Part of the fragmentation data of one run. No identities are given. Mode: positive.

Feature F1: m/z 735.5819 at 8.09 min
Very strong [above 70% of base peak]: m/z 379.2856
Strong [30-70%]: m/z 184.0748
Medium [10-30%]: m/z 380.2890
Weak [below 10%]: m/z 185.0782; 376.2779; 376.7798; 381.2919; 735.5820

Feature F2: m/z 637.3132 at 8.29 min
Very strong [above 70% of base peak]: m/z 581.2493
Strong [30-70%]: m/z 393.0895; 525.1860; 582.2515; 637.3120
Medium [10-30%]: m/z 337.0270
Weak [below 10%]: m/z 83.0503; 147.1184; 227.0468; 239.0477; 260.9940; 295.1127; 325.2020; 337.1080; 338.0292; 394.0932; 449.1536; 469.1243; 470.1248; 526.1926; 527.1924; 583.2584; 634.4490

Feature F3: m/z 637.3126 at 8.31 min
Very strong [above 70% of base peak]: m/z 581.2479
Strong [30-70%]: m/z 393.0902; 637.3126
Medium [10-30%]: m/z 337.0276; 525.1871; 582.2536
Weak [below 10%]: m/z 147.1181; 189.1673; 239.0478; 295.1125; 325.2033; 337.1082; 338.0315; 394.0928; 399.2165; 469.1243; 526.1876; 527.1929; 581.1021; 583.2545

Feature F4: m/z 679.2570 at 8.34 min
Very strong [above 70% of base peak]: m/z 365.1393
Strong [30-70%]: m/z 337.1083
Medium [10-30%]: m/z 366.1431
Weak [below 10%]: m/z 243.1008; 338.1107; 339.1085; 365.0796; 367.1459; 581.2499; 582.2463; 637.3087; 638.3234

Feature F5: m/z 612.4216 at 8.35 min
Very strong [above 70% of base peak]: m/z 612.4209
Medium [10-30%]: m/z 609.3419
Weak [below 10%]: m/z 117.0926; 175.1363; 337.1046; 610.3491

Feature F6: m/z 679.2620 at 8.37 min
Very strong [above 70% of base peak]: m/z 365.1393
Strong [30-70%]: m/z 337.1080
Medium [10-30%]: m/z 338.1104; 366.1427
Weak [below 10%]: m/z 184.0742; 339.1114; 367.1434; 676.4719

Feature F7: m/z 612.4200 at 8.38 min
Very strong [above 70% of base peak]: m/z 612.4205
Medium [10-30%]: m/z 609.3504
Weak [below 10%]: m/z 117.0933; 337.1064; 389.2531; 447.2960; 609.4120; 609.4896; 610.3149; 610.3665; 610.4222

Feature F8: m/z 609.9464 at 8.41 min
Very strong [above 70% of base peak]: m/z 327.1743; 337.1069
Strong [30-70%]: m/z 117.0919; 313.1999; 329.1826; 331.2308; 347.1850

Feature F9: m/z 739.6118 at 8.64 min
Very strong [above 70% of base peak]: m/z 184.0747; 381.3008
Medium [10-30%]: m/z 185.0769; 186.0792; 382.3044
Weak [below 10%]: m/z 86.0986; 125.0016; 337.1052; 341.3097; 378.2926; 378.8008; 379.2948; 383.3071; 478.3258; 735.5744; 736.5814; 737.5898

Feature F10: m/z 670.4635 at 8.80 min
Very strong [above 70% of base peak]: m/z 670.4618
Weak [below 10%]: m/z 117.0878; 157.1112; 184.0731; 186.1242; 233.1783; 389.2484; 447.2963; 505.3358; 621.4173; 631.1763; 632.1771; 650.6155; 667.5209

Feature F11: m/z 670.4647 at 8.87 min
Very strong [above 70% of base peak]: m/z 670.4607
Weak [below 10%]: m/z 175.1346; 280.2648; 389.2589; 505.3362; 563.3810

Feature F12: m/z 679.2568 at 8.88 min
Very strong [above 70% of base peak]: m/z 365.1380
Strong [30-70%]: m/z 337.1067
Medium [10-30%]: m/z 366.1405
Weak [below 10%]: m/z 243.1046; 338.1097; 367.1429

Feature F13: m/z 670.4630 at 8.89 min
Very strong [above 70% of base peak]: m/z 670.4573
Weak [below 10%]: m/z 117.0915; 263.2406; 311.3004; 337.1108; 631.1722; 632.1753

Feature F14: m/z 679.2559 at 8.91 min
Very strong [above 70% of base peak]: m/z 365.1383
Strong [30-70%]: m/z 337.1068
Medium [10-30%]: m/z 366.1422
Weak [below 10%]: m/z 184.0772; 243.0994; 338.1094; 339.1153; 365.0151; 367.1452

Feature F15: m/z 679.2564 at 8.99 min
Very strong [above 70% of base peak]: m/z 365.1386
Strong [30-70%]: m/z 337.1069
Medium [10-30%]: m/z 338.1100; 366.1422
Weak [below 10%]: m/z 117.0922; 184.0757; 367.1443; 641.1923

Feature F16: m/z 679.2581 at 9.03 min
Very strong [above 70% of base peak]: m/z 365.1375
Strong [30-70%]: m/z 337.1073
Medium [10-30%]: m/z 338.1094; 366.1420
Weak [below 10%]: m/z 87.0453; 99.0777; 108.0858; 115.0776; 117.0914; 137.1080; 157.1230; 175.1339; 233.1728; 282.2815; 339.1118; 365.0472; 366.1016; 367.1426; 641.1949; 642.1986; 677.4358; 677.5059

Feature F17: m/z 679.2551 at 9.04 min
Very strong [above 70% of base peak]: m/z 365.1377
Strong [30-70%]: m/z 337.1060
Medium [10-30%]: m/z 338.1078; 366.1414
Weak [below 10%]: m/z 87.0450; 108.0860; 115.0768; 117.0921; 157.1256; 175.1348; 184.0719; 233.1825; 282.2805; 291.2205; 339.1111; 365.0104; 367.1454; 641.1917; 677.3878; 677.4576

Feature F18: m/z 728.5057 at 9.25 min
Very strong [above 70% of base peak]: m/z 184.0747; 728.5045
Medium [10-30%]: m/z 337.1070; 725.5076; 725.8396; 726.1741
Weak [below 10%]: m/z 86.0986; 117.0936; 125.0006; 157.1240; 175.1316; 185.0775; 233.1801; 313.1994; 338.1092; 389.2490; 447.2971; 505.3367; 542.4966; 563.3871; 666.4927; 667.4822; 679.4662; 725.4350; 726.5053; 726.8427

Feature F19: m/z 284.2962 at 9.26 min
Very strong [above 70% of base peak]: m/z 284.2969
Medium [10-30%]: m/z 266.2862
Weak [below 10%]: m/z 69.0721; 70.0677; 83.0865; 84.0820; 97.1007; 98.0981; 115.9639; 116.9725; 192.8749; 210.8837; 220.8671; 228.8979; 233.9009; 238.8801; 251.9102

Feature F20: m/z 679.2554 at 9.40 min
Very strong [above 70% of base peak]: m/z 365.1380
Strong [30-70%]: m/z 337.1065
Medium [10-30%]: m/z 366.1408
Weak [below 10%]: m/z 95.0895; 184.0739; 243.0990; 264.2728; 265.2532; 282.2811; 338.1081; 339.1051; 366.0814; 367.1451; 664.6382

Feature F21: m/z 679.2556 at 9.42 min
Very strong [above 70% of base peak]: m/z 365.1371
Strong [30-70%]: m/z 337.1060
Medium [10-30%]: m/z 366.1414
Weak [below 10%]: m/z 138.0561; 184.0737; 262.2530; 282.2784; 337.0498; 338.1098; 339.1151; 366.0873; 367.1480; 664.6277; 677.4805

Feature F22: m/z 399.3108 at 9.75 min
Very strong [above 70% of base peak]: m/z 399.3094
Medium [10-30%]: m/z 115.9651; 116.9721
Weak [below 10%]: m/z 117.9597; 397.4642

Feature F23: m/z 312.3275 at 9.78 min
Very strong [above 70% of base peak]: m/z 149.0595
Strong [30-70%]: m/z 105.0336; 312.3280
Weak [below 10%]: m/z 310.1401

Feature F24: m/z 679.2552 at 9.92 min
Very strong [above 70% of base peak]: m/z 365.1370
Strong [30-70%]: m/z 337.1059
Medium [10-30%]: m/z 366.1413
Weak [below 10%]: m/z 243.0997; 338.1086; 367.1454

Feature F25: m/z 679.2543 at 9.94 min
Very strong [above 70% of base peak]: m/z 365.1372
Strong [30-70%]: m/z 337.1053
Medium [10-30%]: m/z 338.1094; 366.1410
Weak [below 10%]: m/z 184.0717; 366.0906; 367.1447; 677.4705

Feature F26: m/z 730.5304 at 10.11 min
Very strong [above 70% of base peak]: m/z 184.0745
Medium [10-30%]: m/z 87.0473; 108.0870; 117.0918; 137.1080; 175.1344; 233.1748
Weak [below 10%]: m/z 115.0752; 157.1217; 166.1288; 186.1245; 389.2592; 447.2947; 563.3740; 679.4707

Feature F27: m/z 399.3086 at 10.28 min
Very strong [above 70% of base peak]: m/z 396.4225; 399.3104
Strong [30-70%]: m/z 397.4255
Medium [10-30%]: m/z 115.9644
Weak [below 10%]: m/z 133.9751; 149.9892; 200.1991; 228.2331; 397.3523

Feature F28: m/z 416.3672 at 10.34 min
Very strong [above 70% of base peak]: m/z 151.0758
Medium [10-30%]: m/z 150.0679; 152.0816; 191.1060; 416.3667
Weak [below 10%]: m/z 95.0887; 122.0727; 123.0818; 153.0870; 163.0764; 163.1147; 164.0828; 165.0921; 173.0974; 177.0917; 192.1120; 205.1223; 414.3212

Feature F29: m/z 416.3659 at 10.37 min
Very strong [above 70% of base peak]: m/z 151.0757
Medium [10-30%]: m/z 150.0676; 152.0804; 191.1074; 416.3676
Weak [below 10%]: m/z 95.0863; 107.0496; 122.0725; 123.0796; 135.0798; 137.0587; 138.0678; 149.0595; 153.0828; 163.0772; 163.1145; 164.0845; 165.0924; 173.0951; 177.0906; 192.1100; 205.1248

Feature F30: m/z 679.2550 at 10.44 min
Very strong [above 70% of base peak]: m/z 365.1366
Strong [30-70%]: m/z 337.1052
Medium [10-30%]: m/z 338.1091; 366.1376
Weak [below 10%]: m/z 367.1406; 677.5379

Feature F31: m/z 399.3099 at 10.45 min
Very strong [above 70% of base peak]: m/z 399.3074
Medium [10-30%]: m/z 144.1403; 396.4225; 397.4220
Weak [below 10%]: m/z 98.9850; 115.9613; 116.9729; 133.9750; 135.9689; 397.3429

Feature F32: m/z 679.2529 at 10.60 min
Very strong [above 70% of base peak]: m/z 365.1373
Strong [30-70%]: m/z 337.1071
Medium [10-30%]: m/z 338.1035; 366.1399
Weak [below 10%]: m/z 366.1006

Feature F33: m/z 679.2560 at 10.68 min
Very strong [above 70% of base peak]: m/z 365.1362
Strong [30-70%]: m/z 337.1053
Medium [10-30%]: m/z 338.1049; 366.1392
Weak [below 10%]: m/z 115.9656; 174.0710; 367.1403

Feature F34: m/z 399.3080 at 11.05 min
Very strong [above 70% of base peak]: m/z 399.3078
Medium [10-30%]: m/z 396.4175
Weak [below 10%]: m/z 397.4272

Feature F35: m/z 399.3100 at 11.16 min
Very strong [above 70% of base peak]: m/z 399.3096
Medium [10-30%]: m/z 396.4210
Weak [below 10%]: m/z 397.4222

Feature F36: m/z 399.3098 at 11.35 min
Very strong [above 70% of base peak]: m/z 399.3099
Medium [10-30%]: m/z 352.6801
Weak [below 10%]: m/z 115.9636; 117.9608; 248.0673; 264.1034; 344.6674

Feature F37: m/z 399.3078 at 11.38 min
Very strong [above 70% of base peak]: m/z 399.3090
Medium [10-30%]: m/z 352.6782
Weak [below 10%]: m/z 115.9633; 353.6909

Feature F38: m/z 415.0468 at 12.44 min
Very strong [above 70% of base peak]: m/z 149.0595
Strong [30-70%]: m/z 105.0338; 283.0254
Medium [10-30%]: m/z 150.0628; 150.9829; 238.9976
Weak [below 10%]: m/z 106.0381; 168.9918; 176.9978; 195.0118; 212.9823; 230.9948; 237.0056; 265.0160; 266.9073; 284.0296

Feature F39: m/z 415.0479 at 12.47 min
Very strong [above 70% of base peak]: m/z 149.0598
Strong [30-70%]: m/z 105.0337
Medium [10-30%]: m/z 212.9834; 238.9997; 283.0265
Weak [below 10%]: m/z 150.0637; 150.9846; 168.9917; 182.9715; 195.0104; 215.0254; 220.9903; 230.9951; 257.0096; 265.0125; 284.0241

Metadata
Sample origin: Homo sapiens
Instrument: maXis
Preparation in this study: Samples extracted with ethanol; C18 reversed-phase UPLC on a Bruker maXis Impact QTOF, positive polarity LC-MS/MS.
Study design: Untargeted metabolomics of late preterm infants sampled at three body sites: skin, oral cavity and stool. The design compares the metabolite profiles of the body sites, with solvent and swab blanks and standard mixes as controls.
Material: feces
Clinical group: healthy late preterm infant
Method: C18 RP-UPLC maXis Impact positive mode
